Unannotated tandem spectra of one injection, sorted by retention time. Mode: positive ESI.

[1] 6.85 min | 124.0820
<pre>
94.619 = 261
102.970 = 1000
109.167 = 261
</pre>

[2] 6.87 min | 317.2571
<pre>
84.090 = 120
123.113 = 84
135.122 = 113
137.130 = 128
199.091 = 91
224.760 = 92
225.222 = 1000
226.224 = 363
243.229 = 77
252.918 = 53
261.253 = 55
262.258 = 107
274.174 = 74
297.177 = 118
299.181 = 58
299.215 = 92
299.257 = 806
300.261 = 325
301.158 = 44
315.147 = 90
315.180 = 517
</pre>

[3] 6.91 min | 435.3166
<pre>
82.015 = 59
84.963 = 127
87.053 = 116
172.897 = 75
184.951 = 90
208.924 = 49
225.248 = 81
226.861 = 60
227.202 = 1000
228.205 = 229
229.195 = 73
280.061 = 59
300.883 = 157
337.206 = 55
340.878 = 85
347.873 = 121
354.982 = 62
411.855 = 146
415.326 = 104
</pre>

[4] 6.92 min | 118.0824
<pre>
99.376 = 102
118.086 = 1000
</pre>

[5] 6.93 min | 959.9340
<pre>
177.118 = 971
181.082 = 951
268.127 = 745
349.123 = 706
373.166 = 569
508.322 = 716
513.259 = 834
571.279 = 882
585.273 = 765
636.747 = 696
707.437 = 834
717.652 = 1000
745.438 = 735
769.657 = 784
812.675 = 578
815.232 = 804
830.962 = 637
836.862 = 618
845.421 = 735
850.787 = 559
895.517 = 696
919.418 = 696
</pre>

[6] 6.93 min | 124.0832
<pre>
115.795 = 31
124.085 = 1000
</pre>

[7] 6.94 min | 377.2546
<pre>
89.056 = 563
159.112 = 698
193.014 = 471
209.067 = 815
271.189 = 883
319.214 = 664
320.880 = 1000
327.095 = 571
330.960 = 513
341.852 = 866
358.727 = 807
367.193 = 832
369.871 = 471
375.295 = 580
</pre>

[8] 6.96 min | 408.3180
<pre>
103.077 = 355
221.082 = 204
227.169 = 141
227.201 = 1000
227.239 = 189
228.203 = 230
245.041 = 327
263.044 = 176
275.191 = 151
305.235 = 72
348.955 = 242
362.179 = 214
363.252 = 151
370.873 = 223
390.857 = 387
392.304 = 654
406.287 = 204
</pre>

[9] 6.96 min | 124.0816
<pre>
106.073 = 1000
</pre>

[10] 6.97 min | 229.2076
<pre>
81.086 = 420
85.099 = 180
89.058 = 857
93.068 = 238
99.079 = 235
103.074 = 1000
115.078 = 296
117.091 = 229
123.114 = 64
131.108 = 484
135.115 = 200
137.132 = 322
150.133 = 194
155.103 = 200
174.927 = 197
179.193 = 304
186.088 = 293
191.175 = 362
192.186 = 185
210.183 = 243
211.189 = 209
225.221 = 200
</pre>

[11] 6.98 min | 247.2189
<pre>
95.087 = 63
122.109 = 114
124.084 = 92
131.109 = 70
185.126 = 130
187.110 = 63
221.145 = 117
223.949 = 77
229.215 = 1000
230.220 = 141
</pre>

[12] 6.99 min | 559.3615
<pre>
98.080 = 153
175.096 = 232
199.130 = 251
283.261 = 1000
310.920 = 153
313.881 = 264
321.184 = 211
346.212 = 167
349.240 = 179
350.163 = 139
374.080 = 155
383.299 = 160
445.343 = 248
479.129 = 167
540.178 = 165
540.256 = 144
541.495 = 274
542.490 = 251
543.386 = 165
556.459 = 262
557.333 = 283
557.450 = 348
</pre>

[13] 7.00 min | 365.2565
<pre>
108.984 = 678
208.974 = 634
227.199 = 536
235.089 = 795
247.089 = 759
255.091 = 920
278.132 = 161
290.909 = 170
300.882 = 446
303.183 = 402
319.183 = 500
321.149 = 768
328.158 = 1000
333.658 = 161
337.169 = 500
344.169 = 571
347.153 = 661
347.286 = 536
349.223 = 768
</pre>

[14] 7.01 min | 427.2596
<pre>
89.057 = 96
90.063 = 107
151.096 = 918
169.099 = 96
203.144 = 116
242.908 = 59
313.277 = 67
325.332 = 99
347.314 = 1000
347.852 = 59
350.085 = 62
365.265 = 100
366.266 = 100
369.279 = 91
385.797 = 172
392.248 = 149
411.331 = 194
420.278 = 74
424.914 = 147
425.230 = 83
425.284 = 63
425.300 = 64
</pre>

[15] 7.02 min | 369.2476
<pre>
123.114 = 935
149.141 = 541
171.050 = 467
226.944 = 148
309.862 = 156
332.171 = 812
363.238 = 631
367.259 = 1000
</pre>

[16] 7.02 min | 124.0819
<pre>
79.047 = 41
124.084 = 1000
</pre>

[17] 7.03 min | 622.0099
<pre>
97.105 = 183
103.071 = 181
177.116 = 170
207.059 = 210
209.084 = 246
223.137 = 183
233.067 = 220
245.932 = 195
245.961 = 220
247.937 = 227
255.232 = 1000
266.970 = 193
333.963 = 199
335.811 = 218
407.868 = 258
475.983 = 189
527.791 = 178
530.809 = 191
540.006 = 208
542.811 = 185
578.101 = 227
619.436 = 183
</pre>

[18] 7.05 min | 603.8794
<pre>
89.058 = 54
104.076 = 51
121.102 = 50
147.101 = 53
189.050 = 50
255.231 = 1000
256.235 = 185
311.290 = 64
312.301 = 82
350.867 = 44
379.241 = 49
381.246 = 60
384.826 = 52
422.825 = 47
435.764 = 55
474.823 = 56
578.352 = 62
600.506 = 48
601.410 = 96
601.487 = 87
601.914 = 51
602.330 = 58
</pre>

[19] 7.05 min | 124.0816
<pre>
88.748 = 1000
</pre>

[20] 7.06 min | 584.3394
<pre>
103.074 = 51
255.230 = 1000
256.240 = 87
257.234 = 42
283.172 = 41
443.278 = 45
487.279 = 43
581.355 = 41
581.894 = 89
582.388 = 159
</pre>

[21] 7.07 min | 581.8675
<pre>
133.088 = 87
147.105 = 53
199.130 = 44
255.231 = 1000
256.234 = 196
257.242 = 81
344.283 = 41
579.414 = 49
</pre>

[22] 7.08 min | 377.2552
<pre>
115.964 = 560
193.045 = 200
206.024 = 670
217.099 = 1000
241.192 = 680
281.068 = 620
285.352 = 650
319.227 = 430
363.723 = 210
375.263 = 590
</pre>

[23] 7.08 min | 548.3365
<pre>
117.089 = 69
125.055 = 48
131.072 = 63
133.082 = 64
175.152 = 52
177.110 = 214
188.104 = 50
197.223 = 67
199.091 = 59
255.232 = 1000
256.234 = 214
308.226 = 47
308.726 = 48
317.734 = 60
399.275 = 46
435.280 = 47
450.786 = 51
540.193 = 41
545.839 = 124
545.874 = 73
546.381 = 62
</pre>

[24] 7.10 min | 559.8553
<pre>
177.113 = 45
255.231 = 1000
256.235 = 205
257.248 = 46
333.192 = 53
</pre>

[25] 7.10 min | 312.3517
<pre>
105.065 = 371
151.041 = 1000
183.119 = 660
239.239 = 587
251.201 = 330
264.114 = 186
293.290 = 691
</pre>

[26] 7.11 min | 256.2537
<pre>
83.087 = 325
93.068 = 184
95.085 = 316
101.057 = 342
111.077 = 247
111.114 = 241
113.092 = 195
121.101 = 247
125.096 = 244
127.107 = 285
135.115 = 325
139.114 = 336
149.130 = 316
177.027 = 239
181.166 = 325
191.000 = 195
195.145 = 264
195.186 = 195
199.170 = 259
219.209 = 627
237.225 = 1000
247.117 = 193
</pre>

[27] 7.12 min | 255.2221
<pre>
83.092 = 74
95.084 = 128
97.066 = 104
97.106 = 97
111.080 = 188
122.105 = 86
125.106 = 115
125.119 = 82
137.132 = 90
139.112 = 76
153.124 = 150
157.121 = 161
167.144 = 276
171.136 = 231
185.164 = 73
199.172 = 115
219.207 = 251
220.218 = 147
220.243 = 87
237.221 = 1000
237.272 = 76
241.114 = 82
</pre>

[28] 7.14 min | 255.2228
<pre>
97.066 = 78
109.100 = 62
113.101 = 77
116.079 = 68
125.094 = 101
135.119 = 177
139.112 = 240
143.109 = 80
149.129 = 210
150.137 = 81
153.125 = 114
157.124 = 159
165.163 = 63
167.145 = 182
171.178 = 70
181.157 = 77
185.157 = 83
195.173 = 85
199.169 = 78
219.210 = 515
220.215 = 83
237.221 = 1000
</pre>

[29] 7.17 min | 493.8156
<pre>
103.073 = 46
147.103 = 49
211.205 = 75
255.230 = 1000
256.236 = 200
257.241 = 55
</pre>

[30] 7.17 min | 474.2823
<pre>
95.084 = 49
103.072 = 53
123.122 = 42
195.096 = 42
211.204 = 76
255.233 = 1000
256.235 = 202
471.275 = 54
471.808 = 61
</pre>

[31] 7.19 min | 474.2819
<pre>
95.084 = 41
103.074 = 49
131.002 = 47
174.069 = 42
199.128 = 46
255.230 = 1000
256.234 = 244
333.179 = 43
471.294 = 80
471.367 = 56
471.789 = 109
472.280 = 46
</pre>

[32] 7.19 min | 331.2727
<pre>
95.085 = 209
109.100 = 147
113.142 = 49
123.114 = 66
151.144 = 79
165.135 = 53
221.229 = 74
239.235 = 1000
240.234 = 195
241.241 = 51
257.245 = 104
275.256 = 155
295.206 = 72
296.261 = 63
311.186 = 171
312.193 = 120
313.169 = 56
313.272 = 939
313.382 = 73
314.280 = 244
317.198 = 66
329.195 = 210
</pre>

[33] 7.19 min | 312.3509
<pre>
95.085 = 598
104.106 = 732
138.050 = 1000
200.113 = 268
239.246 = 500
245.161 = 339
249.168 = 527
256.130 = 670
263.085 = 688
271.050 = 795
281.206 = 616
293.178 = 875
295.165 = 786
310.349 = 1000
</pre>

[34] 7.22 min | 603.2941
<pre>
123.125 = 726
124.075 = 685
133.085 = 831
198.113 = 524
228.178 = 419
242.097 = 798
333.989 = 524
363.150 = 516
371.234 = 532
389.394 = 1000
393.292 = 573
437.319 = 492
445.340 = 621
449.767 = 548
468.738 = 774
483.361 = 613
484.357 = 540
485.339 = 645
523.441 = 436
525.460 = 395
566.284 = 444
600.434 = 403
</pre>

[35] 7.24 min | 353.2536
<pre>
85.045 = 242
121.102 = 1000
219.029 = 626
238.867 = 818
313.153 = 858
313.300 = 798
330.213 = 374
331.308 = 535
335.189 = 808
349.320 = 556
</pre>

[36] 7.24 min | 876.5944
<pre>
103.073 = 194
133.084 = 128
147.095 = 80
203.048 = 172
255.231 = 1000
299.081 = 103
299.251 = 115
312.884 = 91
448.087 = 115
480.372 = 94
499.260 = 85
504.297 = 140
523.212 = 81
523.327 = 128
573.359 = 114
587.895 = 110
647.377 = 80
740.730 = 97
760.703 = 104
785.039 = 110
793.535 = 80
839.588 = 94
</pre>

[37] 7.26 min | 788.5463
<pre>
147.103 = 52
255.232 = 1000
256.234 = 188
</pre>

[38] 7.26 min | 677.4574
<pre>
208.125 = 640
242.915 = 463
271.158 = 612
285.173 = 701
309.283 = 476
311.306 = 939
321.212 = 469
332.186 = 469
337.163 = 701
348.221 = 592
368.763 = 1000
379.278 = 612
385.194 = 585
398.187 = 538
423.239 = 483
436.853 = 647
510.226 = 612
569.288 = 544
663.997 = 463
667.007 = 830
674.432 = 701
674.542 = 755
</pre>

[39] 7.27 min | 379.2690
<pre>
143.139 = 56
173.019 = 163
232.076 = 1000
250.097 = 251
259.105 = 245
268.098 = 288
313.865 = 66
314.834 = 53
331.085 = 160
332.259 = 216
333.185 = 66
343.224 = 238
359.220 = 307
377.280 = 144
377.314 = 166
</pre>

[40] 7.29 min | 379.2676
<pre>
106.036 = 207
113.129 = 274
174.989 = 150
185.145 = 358
190.993 = 84
210.047 = 244
232.075 = 197
250.087 = 1000
267.293 = 60
293.142 = 197
335.146 = 288
337.207 = 438
338.208 = 485
339.203 = 291
357.250 = 187
358.187 = 187
377.219 = 217
377.322 = 251
</pre>

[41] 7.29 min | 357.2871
<pre>
95.083 = 419
97.100 = 378
102.091 = 374
109.096 = 256
120.105 = 321
125.129 = 285
247.244 = 260
248.249 = 614
249.066 = 264
259.224 = 386
265.257 = 748
266.261 = 654
288.926 = 232
299.185 = 406
305.204 = 293
311.122 = 293
332.788 = 207
337.204 = 545
339.371 = 333
340.287 = 313
355.269 = 1000
355.313 = 362
</pre>

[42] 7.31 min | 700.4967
<pre>
255.231 = 1000
256.235 = 118
</pre>

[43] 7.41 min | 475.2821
<pre>
161.093 = 99
184.951 = 159
222.088 = 109
251.045 = 820
252.047 = 130
284.264 = 91
295.016 = 93
307.107 = 624
308.106 = 107
310.783 = 130
337.104 = 104
363.171 = 625
363.240 = 117
364.174 = 104
387.199 = 86
390.058 = 195
419.232 = 1000
420.226 = 161
437.239 = 96
437.849 = 104
442.361 = 143
455.357 = 195
</pre>

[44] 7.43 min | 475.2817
<pre>
161.132 = 170
164.937 = 167
216.038 = 214
233.038 = 186
250.995 = 193
251.046 = 913
267.220 = 167
291.781 = 361
307.042 = 206
307.108 = 1000
345.233 = 343
363.175 = 959
363.283 = 178
365.183 = 209
375.253 = 245
419.245 = 559
420.231 = 366
421.315 = 232
438.381 = 160
441.380 = 196
458.773 = 167
472.695 = 283
</pre>

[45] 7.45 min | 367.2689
<pre>
174.992 = 896
184.981 = 907
225.126 = 750
258.077 = 187
277.896 = 771
317.088 = 781
328.692 = 1000
343.177 = 844
345.175 = 771
346.917 = 187
348.312 = 687
</pre>

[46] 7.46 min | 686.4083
<pre>
117.092 = 304
133.091 = 496
305.064 = 308
311.288 = 1000
312.305 = 389
337.213 = 277
381.274 = 273
438.737 = 238
481.256 = 308
519.255 = 227
525.285 = 354
542.363 = 231
596.357 = 235
599.337 = 304
664.158 = 231
672.456 = 250
675.948 = 323
683.451 = 661
683.873 = 262
683.941 = 408
684.482 = 577
684.644 = 235
</pre>

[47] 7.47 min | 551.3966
<pre>
133.086 = 413
174.069 = 672
217.095 = 483
218.024 = 492
225.079 = 363
255.238 = 1000
257.250 = 333
311.288 = 567
312.330 = 353
319.071 = 333
324.841 = 318
431.953 = 363
449.234 = 368
449.264 = 527
463.384 = 269
472.791 = 299
510.487 = 348
523.124 = 308
531.464 = 308
537.998 = 642
545.906 = 448
549.336 = 498
</pre>

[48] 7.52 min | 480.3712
<pre>
255.230 = 1000
256.236 = 194
463.361 = 75
</pre>

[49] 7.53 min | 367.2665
<pre>
97.103 = 1000
117.087 = 479
187.144 = 281
211.167 = 595
235.900 = 421
288.148 = 140
292.839 = 149
294.856 = 834
301.849 = 149
326.269 = 182
327.966 = 149
335.875 = 744
365.121 = 537
</pre>

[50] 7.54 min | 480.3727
<pre>
255.230 = 1000
256.237 = 136
310.274 = 44
463.355 = 46
</pre>

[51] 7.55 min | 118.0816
<pre>
84.885 = 38
118.084 = 1000
</pre>

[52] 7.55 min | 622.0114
<pre>
133.084 = 209
149.128 = 215
177.108 = 232
201.995 = 252
242.932 = 281
264.934 = 217
266.154 = 217
290.929 = 278
311.302 = 278
332.942 = 261
351.962 = 481
365.277 = 281
393.977 = 212
395.236 = 281
461.660 = 217
539.989 = 400
540.287 = 223
558.020 = 388
583.724 = 226
588.224 = 293
607.429 = 412
620.391 = 1000
</pre>

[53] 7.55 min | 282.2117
<pre>
93.068 = 243
156.998 = 720
242.072 = 514
246.934 = 177
263.839 = 1000
</pre>

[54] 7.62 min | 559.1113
<pre>
133.085 = 427
151.109 = 245
187.150 = 480
281.151 = 276
285.003 = 316
301.212 = 1000
302.208 = 209
331.210 = 307
332.230 = 289
343.211 = 218
352.235 = 320
357.063 = 178
359.162 = 178
373.285 = 187
374.108 = 209
375.087 = 200
439.244 = 320
475.115 = 285
536.988 = 436
542.248 = 413
557.219 = 351
557.381 = 427
</pre>

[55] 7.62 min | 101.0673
<pre>
99.531 = 137
101.069 = 1000
</pre>

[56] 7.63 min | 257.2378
<pre>
85.102 = 743
86.103 = 1000
115.076 = 470
139.111 = 704
141.982 = 409
153.130 = 704
163.151 = 500
177.164 = 424
187.102 = 364
201.182 = 417
215.959 = 152
220.193 = 644
221.225 = 750
225.084 = 394
225.892 = 333
233.905 = 477
235.017 = 318
237.992 = 462
251.907 = 417
</pre>

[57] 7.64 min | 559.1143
<pre>
169.194 = 791
233.159 = 1000
261.110 = 945
265.252 = 563
274.892 = 509
357.064 = 454
420.914 = 918
425.780 = 454
427.275 = 663
439.259 = 909
484.276 = 345
497.142 = 727
507.259 = 545
529.950 = 473
533.324 = 663
535.337 = 336
543.205 = 436
543.316 = 382
543.784 = 500
551.369 = 736
556.381 = 873
557.399 = 636
</pre>

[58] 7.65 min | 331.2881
<pre>
131.086 = 869
132.974 = 904
193.196 = 684
253.219 = 526
270.990 = 675
279.033 = 1000
308.897 = 623
313.285 = 421
314.292 = 755
329.228 = 781
</pre>

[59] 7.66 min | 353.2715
<pre>
104.075 = 898
120.025 = 176
201.969 = 703
218.944 = 602
245.244 = 111
282.936 = 491
308.913 = 657
315.210 = 880
329.003 = 1000
331.205 = 491
331.300 = 611
331.345 = 213
341.136 = 102
344.885 = 389
</pre>

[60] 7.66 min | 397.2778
<pre>
107.964 = 733
159.077 = 485
215.107 = 802
233.108 = 1000
242.257 = 178
276.942 = 446
302.108 = 535
351.842 = 891
376.033 = 951
394.307 = 733
</pre>

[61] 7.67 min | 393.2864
<pre>
135.002 = 824
185.162 = 951
226.958 = 794
263.052 = 824
288.878 = 814
300.853 = 441
340.226 = 284
359.186 = 588
372.381 = 716
375.315 = 647
391.236 = 1000
391.294 = 216
</pre>

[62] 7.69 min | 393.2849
<pre>
153.048 = 252
253.214 = 572
291.087 = 563
293.122 = 151
301.972 = 521
349.196 = 572
349.268 = 1000
376.458 = 227
388.973 = 210
</pre>

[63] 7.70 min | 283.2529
<pre>
96.087 = 170
111.114 = 228
125.098 = 409
135.120 = 308
167.180 = 196
171.133 = 222
184.887 = 242
195.176 = 196
199.166 = 233
200.169 = 305
201.073 = 231
202.870 = 158
209.188 = 127
221.187 = 297
247.240 = 288
259.890 = 228
265.257 = 1000
266.258 = 202
</pre>

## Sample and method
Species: Homo sapiens
Instrument: maXis
Sample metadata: material: facial skin swab; clinical group: healthy; method: C18 reverse phase, ESI positive, maXis; extract: ethanol-water 1:1
Dataset: Shiseido skin samples
